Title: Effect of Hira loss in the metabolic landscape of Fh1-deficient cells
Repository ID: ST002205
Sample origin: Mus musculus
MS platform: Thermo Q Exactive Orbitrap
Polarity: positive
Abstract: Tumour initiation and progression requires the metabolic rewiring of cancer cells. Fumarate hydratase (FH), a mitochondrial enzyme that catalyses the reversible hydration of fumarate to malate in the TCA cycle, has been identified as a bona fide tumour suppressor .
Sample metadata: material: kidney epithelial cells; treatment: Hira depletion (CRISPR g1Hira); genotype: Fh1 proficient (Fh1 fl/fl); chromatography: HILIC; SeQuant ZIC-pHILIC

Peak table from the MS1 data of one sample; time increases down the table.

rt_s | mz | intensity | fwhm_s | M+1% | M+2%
94 | 199.096 | 3.9e5 | 5 | - | -
94 | 234.133 | 3.8e5 | 10 | - | -
94 | 224.128 | 3.3e5 | 7 | - | -
94 | 290.160 | 3.1e5 | 13 | - | -
95 | 228.123 | 2.0e6 | 5 | - | -
95 | 192.069 | 1.9e6 | 3 | - | -
95 | 170.117 | 1.7e6 | 3 | - | -
95 | 233.149 | 1.7e6 | 3 | - | -
95 | 203.048 | 1.7e6 | 3 | - | -
95 | 422.183 | 1.4e6 | 5 | - | -
95 | 188.128 | 1.3e6 | 6 | - | -
95 | 146.117 | 1.3e6 | 8 | - | -
95 | 380.173 | 1.2e6 | 5 | - | -
95 | 116.053 | 1.2e6 | 3 | - | -
95 | 225.134 | 1.1e6 | 6 | - | -
95 | 260.185 | 1.0e6 | 5 | - | -
95 | 438.178 | 1.0e6 | 5 | - | -
95 | 144.065 | 8.6e5 | 5 | - | -
95 | 396.168 | 7.3e5 | 10 | - | -
95 | 174.112 | 7.0e5 | 6 | - | -
95 | 246.133 | 6.3e5 | 18 | - | -
95 | 217.107 | 6.3e5 | 12 | - | -
95 | 244.118 | 5.8e5 | 9 | - | -
95 | 156.138 | 5.8e5 | 8 | - | -
95 | 276.144 | 5.7e5 | 5 | - | -
95 | 232.117 | 5.5e5 | 7 | - | -
95 | 226.107 | 5.5e5 | 10 | - | -
95 | 132.102 | 5.1e5 | 5 | - | -
95 | 410.183 | 5.1e5 | 5 | - | -
95 | 198.113 | 4.4e5 | 9 | - | -
95 | 141.091 | 4.4e5 | 8 | - | -
95 | 155.070 | 3.2e5 | 10 | - | -
95 | 244.154 | 2.6e5 | 7 | - | -
97 | 212.082 | 2.1e6 | 18 | - | -
97 | 260.160 | 1.4e6 | 5 | - | -
97 | 205.064 | 1.3e6 | 6 | - | -
97 | 198.124 | 8.5e5 | 6 | - | -
97 | 578.273 | 7.9e5 | 17 | 32 | -
97 | 180.065 | 6.0e5 | 5 | - | -
97 | 156.102 | 5.5e5 | 10 | - | -
97 | 280.121 | 5.2e5 | 6 | - | -
97 | 167.086 | 4.8e5 | 7 | - | -
97 | 245.149 | 4.7e5 | 7 | - | -
97 | 281.149 | 4.3e5 | 7 | - | -
97 | 210.112 | 4.0e5 | 6 | - | -
97 | 170.081 | 3.9e5 | 10 | - | -
97 | 190.117 | 3.8e5 | 7 | - | -
97 | 167.101 | 3.5e5 | 10 | - | -
97 | 200.128 | 2.6e5 | 12 | - | -
98 | 190.107 | 2.9e6 | 19 | - | -
98 | 189.123 | 2.5e6 | 8 | - | -
98 | 246.170 | 1.9e6 | 9 | - | -
98 | 184.090 | 1.0e6 | 6 | - | -
98 | 385.196 | 7.7e5 | 10 | - | -
98 | 157.097 | 7.0e5 | 25 | - | -
98 | 316.177 | 6.8e5 | 25 | - | -
98 | 290.268 | 5.5e5 | 14 | - | -
98 | 117.070 | 3.8e5 | 24 | - | -
98 | 312.144 | 3.8e5 | 8 | - | -
98 | 521.215 | 3.0e5 | 9 | - | -
98 | 532.720 | 2.9e5 | 9 | - | -
98 | 72.081 | 2.8e5 | 8 | - | -
99 | 187.107 | 1.5e6 | 27 | - | -
99 | 219.133 | 9.7e5 | 9 | - | -
99 | 326.160 | 4.0e5 | 12 | - | -
99 | 188.092 | 3.8e5 | 22 | - | -
99 | 169.097 | 3.6e5 | 9 | - | -
99 | 261.159 | 3.6e5 | 9 | - | -
99 | 126.091 | 3.4e5 | 7 | - | -
99 | 288.289 | 2.9e5 | 12 | - | -
99 | 365.320 | 2.8e5 | 8 | - | -
100 | 210.079 | 1.3e6 | 10 | - | -
100 | 311.178 | 1.3e6 | 17 | 34 | -
100 | 213.123 | 9.4e5 | 27 | - | -
100 | 494.346 | 6.5e5 | 18 | - | -
100 | 305.251 | 4.4e5 | 62 | - | -
100 | 439.210 | 3.9e5 | 5 | - | -
100 | 524.215 | 3.6e5 | 8 | - | -
100 | 102.091 | 3.4e5 | 19 | - | -
100 | 160.043 | 3.0e5 | 6 | - | -
100 | 145.097 | 2.9e5 | 13 | - | -
101 | 213.094 | 1.8e6 | 8 | - | -
101 | 271.074 | 1.5e6 | 9 | - | -
101 | 369.351 | 1.4e6 | 15 | 32 | -
101 | 291.101 | 5.8e5 | 15 | - | -
101 | 98.984 | 4.4e5 | 25 | - | -
101 | 265.175 | 3.7e5 | 5 | - | -
101 | 299.160 | 3.3e5 | 13 | - | -
101 | 175.108 | 2.9e5 | 10 | - | -
101 | 720.580 | 2.8e5 | 8 | - | -
101 | 172.110 | 2.8e5 | 8 | - | -
101 | 763.592 | 2.8e5 | 8 | - | -
102 | 453.187 | 2.4e6 | 9 | 15 | -
102 | 194.117 | 2.2e6 | 23 | - | -
102 | 202.107 | 1.7e6 | 8 | - | -
102 | 382.200 | 1.7e6 | 19 | - | -
102 | 176.037 | 1.2e6 | 9 | - | -
102 | 231.133 | 9.5e5 | 24 | - | -
102 | 172.097 | 7.9e5 | 20 | - | -
102 | 158.081 | 7.5e5 | 22 | - | -
102 | 184.097 | 7.5e5 | 10 | - | -
102 | 142.086 | 7.1e5 | 21 | - | -
102 | 324.091 | 5.9e5 | 6 | - | -
102 | 111.068 | 5.7e5 | 3 | - | -
102 | 205.037 | 5.6e5 | 10 | - | -
102 | 298.273 | 5.4e5 | 13 | - | -
102 | 282.278 | 5.4e5 | 21 | - | -
102 | 158.096 | 5.2e5 | 6 | - | -
102 | 109.076 | 4.8e5 | 21 | - | -
102 | 246.145 | 4.7e5 | 13 | - | -
102 | 615.261 | 4.4e5 | 10 | - | -
102 | 344.034 | 4.2e5 | 17 | - | -
102 | 178.122 | 4.0e5 | 45 | - | -
102 | 216.066 | 4.0e5 | 16 | - | -
102 | 539.226 | 3.6e5 | 6 | - | -
102 | 268.096 | 3.0e5 | 10 | - | -
102 | 193.095 | 2.9e5 | 8 | - | -
102 | 246.113 | 2.7e5 | 6 | - | -
102 | 211.108 | 2.7e5 | 10 | - | -
102 | 190.957 | 2.5e5 | 9 | - | -
103 | 144.982 | 2.9e6 | 30 | - | -
103 | 146.081 | 2.6e6 | 10 | - | -
103 | 136.112 | 2.5e6 | 34 | - | -
103 | 102.128 | 2.4e6 | 12 | - | -
103 | 300.289 | 2.3e6 | 31 | 24 | -
103 | 250.051 | 2.1e6 | 30 | - | -
103 | 134.081 | 2.1e6 | 9 | - | -
103 | 188.175 | 2.0e6 | 24 | - | -
103 | 215.139 | 1.9e6 | 10 | 12 | -
103 | 246.242 | 1.5e6 | 21 | - | -
103 | 160.097 | 1.4e6 | 27 | - | -
103 | 100.112 | 1.3e6 | 15 | - | -
103 | 120.065 | 1.3e6 | 22 | - | -
103 | 168.123 | 1.2e6 | 9 | - | -
103 | 130.086 | 1.2e6 | 10 | - | -
103 | 113.071 | 1.1e6 | 16 | - | -
103 | 100.076 | 1.0e6 | 8 | - | -
103 | 129.066 | 9.6e5 | 19 | - | -
103 | 74.060 | 9.3e5 | 13 | - | -
103 | 141.113 | 9.1e5 | 24 | - | -
103 | 128.070 | 8.7e5 | 16 | - | -
103 | 111.117 | 8.0e5 | 19 | - | -
103 | 157.170 | 7.6e5 | 35 | - | -
103 | 130.123 | 7.2e5 | 25 | - | -
103 | 88.112 | 7.1e5 | 6 | - | -
103 | 111.055 | 7.1e5 | 22 | - | -
103 | 97.040 | 6.8e5 | 5 | - | -
103 | 168.069 | 6.7e5 | 20 | - | -
103 | 156.081 | 6.4e5 | 10 | - | -
103 | 139.050 | 6.2e5 | 23 | - | -
103 | 116.070 | 6.2e5 | 13 | - | -
103 | 221.115 | 6.0e5 | 7 | - | -
103 | 136.087 | 5.5e5 | 13 | - | -
103 | 168.113 | 4.9e5 | 15 | - | -
103 | 89.071 | 4.9e5 | 9 | - | -
103 | 115.123 | 4.8e5 | 29 | - | -
103 | 122.096 | 4.7e5 | 12 | - | -
103 | 144.077 | 4.5e5 | 8 | - | -
103 | 135.101 | 4.5e5 | 27 | - | -
103 | 129.102 | 4.4e5 | 8 | - | -
103 | 144.085 | 4.3e5 | 6 | - | -
103 | 99.055 | 4.2e5 | 10 | - | -
103 | 294.154 | 4.1e5 | 10 | - | -
103 | 158.165 | 4.1e5 | 6 | - | -
103 | 140.071 | 4.0e5 | 21 | - | -
103 | 177.054 | 3.8e5 | 6 | - | -
103 | 106.086 | 3.7e5 | 8 | - | -
103 | 227.139 | 3.4e5 | 21 | - | -
103 | 128.082 | 3.3e5 | 20 | - | -
103 | 102.055 | 3.3e5 | 10 | - | -
103 | 102.068 | 3.1e5 | 5 | - | -
103 | 91.054 | 3.1e5 | 7 | - | -
103 | 130.159 | 3.0e5 | 10 | - | -
103 | 191.110 | 3.0e5 | 9 | - | -
103 | 664.275 | 3.0e5 | 7 | - | -
103 | 152.107 | 3.0e5 | 7 | - | -
103 | 188.958 | 2.9e5 | 5 | - | -
103 | 155.081 | 2.8e5 | 10 | - | -
103 | 486.280 | 2.4e5 | 9 | - | -
105 | 272.106 | 9.2e5 | 17 | - | -
105 | 316.162 | 5.4e5 | 21 | - | -
105 | 176.092 | 4.3e5 | 12 | - | -
105 | 401.194 | 2.9e5 | 15 | - | -
105 | 180.077 | 2.5e5 | 7 | - | -
106 | 212.103 | 2.5e6 | 30 | - | -
106 | 509.184 | 5.5e5 | 28 | - | -
106 | 112.076 | 3.7e5 | 15 | - | -
106 | 253.154 | 3.2e5 | 35 | - | -
106 | 249.123 | 2.8e5 | 17 | - | -
107 | 257.153 | 2.5e6 | 22 | - | -
107 | 409.174 | 9.5e5 | 10 | - | -
107 | 196.080 | 6.5e5 | 23 | - | -
107 | 127.086 | 4.7e5 | 28 | - | -
107 | 212.072 | 4.3e5 | 6 | - | -
107 | 405.171 | 2.8e5 | 16 | - | -
107 | 475.704 | 2.8e5 | 5 | - | -
108 | 203.102 | 1.8e6 | 12 | - | -
108 | 167.093 | 7.0e5 | 30 | - | -
108 | 129.138 | 7.0e5 | 24 | - | -
108 | 511.377 | 6.7e5 | 27 | - | -
108 | 126.102 | 4.4e5 | 12 | - | -
108 | 332.999 | 4.3e5 | 69 | - | -
108 | 186.076 | 3.2e5 | 12 | - | -
108 | 205.118 | 2.5e5 | 6 | - | -
109 | 275.103 | 5.4e5 | 22 | - | -
109 | 200.092 | 3.3e5 | 16 | - | -
109 | 551.209 | 2.6e5 | 9 | - | -
109 | 121.040 | 2.5e5 | 7 | - | -
109 | 138.055 | 2.5e5 | 7 | - | -
109 | 147.076 | 2.4e5 | 8 | - | -
110 | 213.094 | 1.7e6 | 16 | - | -
110 | 118.123 | 9.2e5 | 8 | - | -
110 | 171.076 | 8.1e5 | 14 | - | -
110 | 323.174 | 6.1e5 | 16 | - | -
110 | 161.092 | 4.4e5 | 30 | - | -
110 | 772.618 | 2.9e5 | 14 | - | -
110 | 334.222 | 2.4e5 | 8 | - | -
112 | 656.251 | 2.4e6 | 19 | 31 | 18
112 | 461.138 | 7.1e5 | 21 | - | -
112 | 191.048 | 6.2e5 | 8 | - | -
112 | 447.159 | 6.2e5 | 19 | - | -
112 | 215.070 | 5.7e5 | 20 | - | -
112 | 132.065 | 5.1e5 | 14 | - | -
112 | 339.620 | 4.4e5 | 20 | - | -
112 | 110.060 | 3.4e5 | 12 | - | -
112 | 221.138 | 2.9e5 | 9 | - | -
112 | 357.252 | 2.7e5 | 12 | - | -
113 | 251.000 | 1.1e6 | 58 | - | -
113 | 212.081 | 1.0e6 | 12 | - | -
113 | 374.062 | 7.1e5 | 51 | - | -
113 | 270.148 | 6.4e5 | 23 | - | -
113 | 229.154 | 5.6e5 | 14 | - | -
113 | 550.708 | 4.9e5 | 16 | - | -
113 | 447.690 | 3.9e5 | 9 | - | -
113 | 445.665 | 3.2e5 | 6 | - | -
114 | 372.065 | 7.9e5 | 51 | - | -
114 | 200.173 | 2.5e5 | 14 | - | -
115 | 141.066 | 1.2e6 | 19 | - | -
115 | 261.144 | 3.8e5 | 12 | - | -
116 | 446.167 | 1.1e6 | 21 | - | -
116 | 346.031 | 5.0e5 | 35 | - | -
116 | 262.165 | 3.1e5 | 15 | - | -
117 | 332.005 | 4.8e5 | 42 | - | -
117 | 219.097 | 4.3e5 | 26 | - | -
117 | 174.992 | 2.8e5 | 21 | - | -
117 | 427.154 | 2.7e5 | 21 | - | -
119 | 134.027 | 3.0e5 | 15 | - | -
120 | 114.055 | 1.1e6 | 22 | - | -
120 | 396.216 | 3.1e5 | 14 | - | -
121 | 376.059 | 2.6e5 | 37 | - | -
122 | 332.331 | 1.4e6 | 22 | 25 | -
123 | 152.071 | 1.2e6 | 6 | - | -
123 | 98.984 | 5.0e5 | 23 | - | -
123 | 149.071 | 2.6e5 | 27 | - | -
126 | 123.058 | 3.1e5 | 14 | - | -
130 | 304.299 | 1.6e6 | 24 | 25 | -
130 | 124.052 | 3.2e5 | 19 | - | -
130 | 189.087 | 2.4e5 | 28 | - | -
131 | 79.021 | 2.2e6 | 32 | - | -
136 | 486.280 | 2.5e5 | 27 | - | -
137 | 221.169 | 1.1e6 | 5 | - | -
137 | 250.988 | 3.0e5 | 45 | - | -
137 | 214.086 | 2.6e5 | 16 | - | -
137 | 296.045 | 2.4e5 | 30 | - | -
138 | 98.984 | 3.6e5 | 29 | - | -
140 | 370.233 | 3.8e5 | 30 | - | -
143 | 276.195 | 5.9e5 | 35 | - | -
144 | 428.275 | 2.5e6 | 26 | 24 | -
144 | 414.259 | 8.2e5 | 27 | - | -
144 | 82.053 | 8.2e5 | 85 | - | -
144 | 384.221 | 5.0e5 | 34 | 18 | -
144 | 332.185 | 4.7e5 | 33 | - | -
144 | 353.207 | 3.7e5 | 35 | - | -
144 | 235.154 | 2.8e5 | 45 | - | -
145 | 257.149 | 2.1e6 | 27 | 14 | -
145 | 207.124 | 1.6e6 | 20 | 11 | -
145 | 130.086 | 1.1e6 | 9 | 7 | -
145 | 285.180 | 9.0e5 | 26 | 17 | -
145 | 195.123 | 8.1e5 | 21 | - | -
145 | 331.201 | 3.2e5 | 37 | - | -
145 | 205.108 | 2.9e5 | 23 | - | -
145 | 228.196 | 2.7e5 | 43 | - | -
145 | 758.220 | 2.6e5 | 41 | - | -
145 | 308.196 | 2.4e5 | 27 | - | -
147 | 215.070 | 1.4e6 | 9 | 13 | -
147 | 365.206 | 7.6e5 | 85 | - | -
147 | 144.085 | 5.6e5 | 28 | - | -
147 | 272.258 | 5.4e5 | 15 | 19 | -
147 | 297.159 | 5.0e5 | 32 | - | -
147 | 684.202 | 4.8e5 | 20 | 66 | -
147 | 239.148 | 3.2e5 | 27 | - | -
147 | 701.558 | 3.1e5 | 23 | 55 | -
147 | 243.149 | 2.4e5 | 25 | - | -
148 | 190.090 | 6.2e5 | 7 | - | -
148 | 358.233 | 2.9e5 | 16 | - | -
149 | 703.574 | 6.7e5 | 20 | 36 | -
149 | 344.227 | 3.3e5 | 30 | - | -
150 | 610.183 | 7.7e5 | 13 | 54 | 38
150 | 388.253 | 3.1e5 | 25 | - | -
151 | 536.165 | 1.4e6 | 12 | 44 | 34
151 | 284.196 | 1.4e6 | 5 | - | -
151 | 288.144 | 9.0e5 | 13 | - | -
151 | 151.123 | 6.5e5 | 9 | - | -
151 | 336.180 | 5.9e5 | 26 | - | -
151 | 123.092 | 5.6e5 | 7 | - | -
151 | 270.181 | 5.3e5 | 7 | - | -
151 | 388.196 | 4.8e5 | 9 | - | -
151 | 193.134 | 4.7e5 | 21 | - | -
151 | 286.201 | 4.6e5 | 34 | - | -
151 | 271.165 | 4.3e5 | 54 | - | -
151 | 272.149 | 3.5e5 | 11 | - | -
151 | 302.159 | 3.0e5 | 16 | - | -
151 | 302.138 | 2.8e5 | 13 | - | -
151 | 128.107 | 2.8e5 | 14 | - | -
151 | 242.284 | 2.6e5 | 8 | - | -
151 | 294.133 | 2.4e5 | 25 | - | -
152 | 524.371 | 2.2e6 | 6 | 32 | -
152 | 151.096 | 2.0e6 | 6 | - | -
152 | 302.305 | 1.8e6 | 6 | 18 | -
152 | 522.355 | 1.8e6 | 6 | 37 | -
152 | 146.980 | 1.6e6 | 62 | - | -
152 | 244.190 | 1.6e6 | 6 | - | -
152 | 371.326 | 1.2e6 | 6 | - | -
152 | 226.180 | 1.1e6 | 5 | - | -
152 | 313.175 | 1.1e6 | 18 | - | -
152 | 273.167 | 9.1e5 | 13 | - | -
152 | 231.170 | 9.1e5 | 5 | - | -
152 | 494.323 | 6.9e5 | 5 | - | -
152 | 240.170 | 6.5e5 | 9 | - | -
152 | 190.097 | 5.9e5 | 15 | - | -
152 | 86.096 | 5.6e5 | 16 | - | -
152 | 168.123 | 5.3e5 | 7 | - | -
152 | 256.165 | 5.1e5 | 6 | - | -
152 | 230.140 | 4.8e5 | 19 | - | -
152 | 156.138 | 4.0e5 | 29 | - | -
152 | 300.201 | 3.9e5 | 21 | - | -
152 | 151.087 | 3.1e5 | 18 | - | -
152 | 404.188 | 2.7e5 | 14 | - | -
152 | 195.113 | 2.4e5 | 6 | - | -
154 | 165.113 | 2.8e6 | 5 | - | -
154 | 380.173 | 2.2e6 | 3 | - | -
154 | 232.118 | 1.9e6 | 5 | - | -
154 | 122.096 | 1.9e6 | 5 | - | -
154 | 396.168 | 1.4e6 | 3 | - | -
154 | 170.117 | 1.4e6 | 3 | - | -
154 | 265.166 | 1.3e6 | 3 | - | -
154 | 214.253 | 1.2e6 | 6 | - | -
154 | 188.093 | 1.2e6 | 5 | - | -
154 | 136.062 | 1.1e6 | 5 | - | -
154 | 241.203 | 1.1e6 | 5 | 36 | -
154 | 144.066 | 1.1e6 | 3 | - | -
154 | 231.124 | 1.1e6 | 14 | - | -
154 | 164.082 | 1.1e6 | 5 | - | -
154 | 244.133 | 9.8e5 | 5 | - | -
154 | 226.107 | 9.7e5 | 6 | - | -
154 | 260.128 | 9.7e5 | 5 | - | -
154 | 190.090 | 9.3e5 | 3 | - | -
154 | 218.102 | 8.2e5 | 6 | - | -
154 | 161.092 | 8.1e5 | 9 | - | -
154 | 127.087 | 7.9e5 | 8 | - | -
154 | 295.165 | 7.6e5 | 3 | - | -
154 | 244.118 | 7.6e5 | 8 | - | -
154 | 183.101 | 7.5e5 | 6 | - | -
154 | 251.139 | 7.1e5 | 3 | - | -
154 | 112.076 | 6.6e5 | 5 | - | -
154 | 100.076 | 6.2e5 | 8 | - | -
154 | 242.138 | 5.9e5 | 8 | - | -
154 | 246.133 | 5.9e5 | 5 | - | -
154 | 180.102 | 5.8e5 | 13 | - | -
154 | 314.180 | 5.6e5 | 3 | - | -
154 | 261.121 | 5.6e5 | 5 | - | -
154 | 211.108 | 5.4e5 | 8 | - | -
154 | 172.097 | 5.3e5 | 6 | - | -
154 | 213.113 | 5.1e5 | 6 | - | -
154 | 224.128 | 5.1e5 | 5 | - | -
154 | 154.086 | 4.9e5 | 5 | - | -
154 | 318.300 | 4.7e5 | 5 | - | -
154 | 227.139 | 4.7e5 | 5 | - | -
154 | 196.097 | 4.4e5 | 5 | - | -
154 | 260.149 | 4.4e5 | 6 | - | -
154 | 209.128 | 4.2e5 | 3 | - | -
154 | 214.107 | 4.2e5 | 5 | - | -
154 | 153.091 | 3.7e5 | 10 | - | -
154 | 208.119 | 3.6e5 | 6 | - | -
154 | 129.102 | 3.3e5 | 6 | - | -
154 | 210.112 | 3.2e5 | 7 | - | -
154 | 174.112 | 3.2e5 | 19 | - | -
154 | 142.123 | 3.1e5 | 7 | - | -
154 | 152.082 | 3.1e5 | 6 | - | -
154 | 277.154 | 3.0e5 | 7 | - | -
154 | 140.071 | 2.9e5 | 9 | - | -
154 | 186.112 | 2.9e5 | 6 | - | -
154 | 144.077 | 2.9e5 | 15 | - | -
154 | 164.071 | 2.9e5 | 7 | - | -
154 | 320.170 | 2.8e5 | 8 | - | -
154 | 290.160 | 2.8e5 | 7 | - | -
154 | 264.143 | 2.8e5 | 8 | - | -
154 | 137.071 | 2.7e5 | 6 | - | -
155 | 284.295 | 2.7e6 | 5 | 13 | -
155 | 219.134 | 1.5e6 | 6 | - | -
